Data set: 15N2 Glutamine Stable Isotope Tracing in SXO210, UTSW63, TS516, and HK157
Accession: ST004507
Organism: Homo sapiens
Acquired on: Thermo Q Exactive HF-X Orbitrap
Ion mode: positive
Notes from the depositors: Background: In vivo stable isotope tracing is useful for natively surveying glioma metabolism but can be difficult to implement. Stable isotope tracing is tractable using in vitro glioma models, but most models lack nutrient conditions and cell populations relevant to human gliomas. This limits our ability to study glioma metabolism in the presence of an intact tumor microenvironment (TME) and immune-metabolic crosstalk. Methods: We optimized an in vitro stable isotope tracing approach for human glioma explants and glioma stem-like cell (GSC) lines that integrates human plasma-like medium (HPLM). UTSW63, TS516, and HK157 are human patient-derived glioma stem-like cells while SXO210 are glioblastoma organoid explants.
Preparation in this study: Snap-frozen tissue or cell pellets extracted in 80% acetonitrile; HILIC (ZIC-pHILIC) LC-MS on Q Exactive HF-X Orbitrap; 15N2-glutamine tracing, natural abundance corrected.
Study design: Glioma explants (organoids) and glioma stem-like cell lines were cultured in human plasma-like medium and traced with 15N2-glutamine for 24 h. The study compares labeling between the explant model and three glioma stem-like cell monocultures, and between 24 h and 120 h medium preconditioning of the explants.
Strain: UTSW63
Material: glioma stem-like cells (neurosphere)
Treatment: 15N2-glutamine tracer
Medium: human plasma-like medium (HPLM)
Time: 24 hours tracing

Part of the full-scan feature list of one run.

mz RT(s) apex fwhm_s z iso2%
484.940 515 6.5e4 9 - -
124.937 515 6.2e4 9 - -
262.102 515 6.1e4 5 - -
167.048 515 5.2e4 29 - -
181.980 515 5.1e4 9 - -
271.103 515 4.1e4 12 - -
310.200 515 3.7e4 8 - -
692.999 515 3.6e4 5 - -
402.990 515 3.3e4 5 - -
166.086 515 3.2e4 26 - -
446.034 515 3.2e4 5 - -
547.968 515 3.0e4 6 - -
139.051 515 2.8e4 12 - -
503.975 515 2.8e4 7 - -
484.000 515 2.7e4 6 - -
323.976 515 2.4e4 12 - -
369.007 516 1.4e5 8 - -
142.029 516 1.4e5 12 - -
446.984 516 1.2e5 10 - -
386.974 516 9.5e4 9 - -
142.058 516 7.9e4 7 - -
569.992 516 7.5e4 7 - -
263.966 516 6.8e4 16 - -
380.966 516 6.8e4 10 - -
506.922 516 5.7e4 12 - -
315.093 516 5.6e4 8 - -
368.011 516 5.6e4 6 - -
339.948 516 5.3e4 9 - -
203.962 516 5.2e4 13 - -
142.035 516 5.1e4 10 - -
257.959 516 4.8e4 14 - -
143.023 516 4.3e4 8 - -
299.121 516 3.9e4 8 - -
531.964 516 3.8e4 7 - -
467.970 516 3.4e4 9 - -
157.133 516 3.2e4 15 - -
142.015 516 3.2e4 7 - -
119.081 516 3.1e4 20 - -
344.962 516 2.5e4 10 - -
220.003 517 1.7e5 14 - -
207.971 517 1.5e5 14 - -
255.063 517 1.3e5 8 - -
345.958 517 7.2e4 14 - -
104.110 517 6.5e4 14 - -
509.008 517 5.7e4 7 - -
102.127 517 5.2e4 16 - -
238.971 517 4.3e4 16 - -
487.027 517 4.2e4 8 - -
136.061 519 2.6e5 14 - -
223.945 519 1.7e5 14 - -
85.041 519 1.1e5 15 - -
126.022 519 8.4e4 7 - -
279.940 519 6.7e4 15 - -
111.091 519 5.7e4 13 - -
361.932 519 4.8e4 7 - -
404.024 519 4.1e4 9 - -
256.060 519 3.6e4 8 - -
142.037 519 3.1e4 7 - -
346.008 520 2.6e5 13 - -
239.069 520 6.0e4 14 - -
368.029 520 3.9e4 8 - -
299.093 520 3.2e4 14 - -
251.089 521 1.1e5 14 - -
367.990 521 4.6e4 6 - -
268.132 521 3.3e4 5 - -
341.016 521 3.0e4 19 - -
518.011 522 7.8e4 6 - -
599.092 522 7.7e4 9 - -
227.063 522 7.4e4 30 - -
302.018 522 7.4e4 12 - -
219.026 522 7.3e4 5 - -
306.057 522 5.8e4 5 - -
269.098 522 4.5e4 20 - -
539.992 522 4.0e4 8 - -
452.015 522 4.0e4 6 - -
218.124 522 3.8e4 6 - -
390.011 522 3.8e4 8 - -
621.073 522 3.3e4 6 - -
206.066 522 2.4e4 6 - -
458.073 523 3.2e5 8 - -
480.055 523 3.0e5 8 1 -
376.992 523 2.5e5 7 - -
298.095 523 2.0e5 17 - -
361.018 523 1.5e5 8 - -
496.028 523 1.2e5 10 - -
502.036 523 8.0e4 8 - -
79.989 523 7.4e4 29 - -
655.083 523 7.0e4 5 - -
270.147 523 2.7e4 5 - -
220.018 524 2.0e5 8 - -
232.060 524 1.1e5 12 - -
263.060 524 6.3e4 6 - -
173.020 524 5.8e4 7 - -
402.135 524 5.4e4 15 - -
307.025 524 5.3e4 7 - -
222.000 524 5.3e4 6 - -
276.118 524 5.2e4 10 - -
118.068 524 4.5e4 26 - -
153.063 524 3.6e4 16 - -
199.033 525 4.6e5 6 - -
550.071 525 3.5e5 7 - -
261.029 525 2.0e5 9 - -
152.021 525 2.0e5 8 - -
212.034 525 1.7e5 7 - -
215.007 525 1.6e5 7 - -
248.034 525 1.4e5 10 - -
235.992 525 1.3e5 7 - -
375.042 525 1.2e5 8 - -
276.154 525 1.1e5 9 - -
669.107 525 1.0e5 3 - -
262.139 525 9.3e4 8 - -
572.053 525 7.9e4 3 - -
413.027 525 6.7e4 10 - -
216.009 525 6.1e4 6 - -
422.072 525 6.0e4 5 - -
139.111 525 4.1e4 23 - -
405.197 525 3.7e4 12 - -
528.090 527 4.5e5 8 1 -
131.046 527 4.3e5 7 - -
176.054 527 3.3e5 6 - -
253.969 527 2.9e5 10 - -
136.061 527 2.4e5 14 - -
566.044 527 2.1e5 9 - -
264.120 527 1.6e5 6 - -
149.057 527 1.5e5 7 - -
245.056 527 1.2e5 10 - -
312.001 527 1.0e5 10 - -
212.058 527 8.6e4 9 - -
209.058 527 8.2e4 9 - -
162.075 527 8.2e4 37 - -
588.027 527 8.1e4 7 - -
122.995 527 8.0e4 6 - -
464.234 527 7.4e4 8 - -
505.025 527 7.3e4 5 - -
251.096 527 6.6e4 19 - -
327.975 527 6.2e4 8 - -
122.056 527 6.2e4 20 - -
200.091 527 5.0e4 10 - -
117.065 527 4.5e4 7 - -
162.034 527 4.2e4 14 - -
432.084 527 4.0e4 20 - -
136.047 528 4.6e5 7 - -
213.039 528 4.4e5 7 - -
90.055 528 4.0e5 10 - -
210.133 528 3.9e5 17 - -
88.021 528 3.7e5 10 - -
325.100 528 3.2e5 6 - -
116.070 528 3.2e5 17 - -
335.072 528 3.0e5 6 - -
171.112 528 2.6e5 10 - -
237.995 528 2.4e5 11 - -
194.032 528 2.2e5 6 - -
739.124 528 2.2e5 7 - -
134.044 528 2.1e5 8 - -
176.091 528 2.0e5 14 - -
761.105 528 1.9e5 6 - -
245.112 528 1.7e5 8 - -
403.131 528 1.5e5 18 - -
147.076 528 1.2e5 17 - -
158.044 528 9.6e4 8 - -
268.102 528 8.9e4 8 - -
88.039 528 8.4e4 13 - -
87.055 528 8.1e4 16 - -
176.102 528 6.2e4 15 - -
787.600 528 5.9e4 18 - -
403.178 528 4.1e4 10 - -
231.987 529 4.5e5 8 - -
353.060 529 4.0e5 9 - -
195.016 529 3.0e5 7 - -
634.112 529 2.4e5 5 - -
483.044 529 2.1e5 6 - -
656.092 529 2.1e5 5 - -
194.102 529 2.0e5 15 - -
461.033 529 2.0e5 7 - -
134.026 529 1.8e5 8 - -
271.090 529 1.6e5 7 - -
123.979 529 1.4e5 8 - -
257.041 529 1.3e5 7 - -
325.042 529 1.0e5 9 - -
180.086 529 9.6e4 15 - -
372.099 529 9.6e4 13 - -
177.086 529 6.7e4 11 - -
81.044 529 6.4e4 16 - -
94.045 529 6.4e4 16 - -
177.052 529 5.2e4 7 - -
542.077 529 4.3e4 8 - -
100.314 529 4.0e4 10 - -
842.101 530 2.2e5 7 1 -
106.106 530 2.0e5 3 - -
820.119 530 1.7e5 8 - -
315.093 530 1.2e5 13 - -
467.041 530 1.1e5 6 - -
276.065 530 1.0e5 13 - -
106.079 530 9.7e4 14 - -
132.101 530 9.1e4 11 - -
248.058 530 8.8e4 27 - -
262.102 530 7.6e4 15 - -
237.114 530 5.7e4 14 - -
611.087 530 5.3e4 9 - -
170.011 530 5.1e4 7 - -
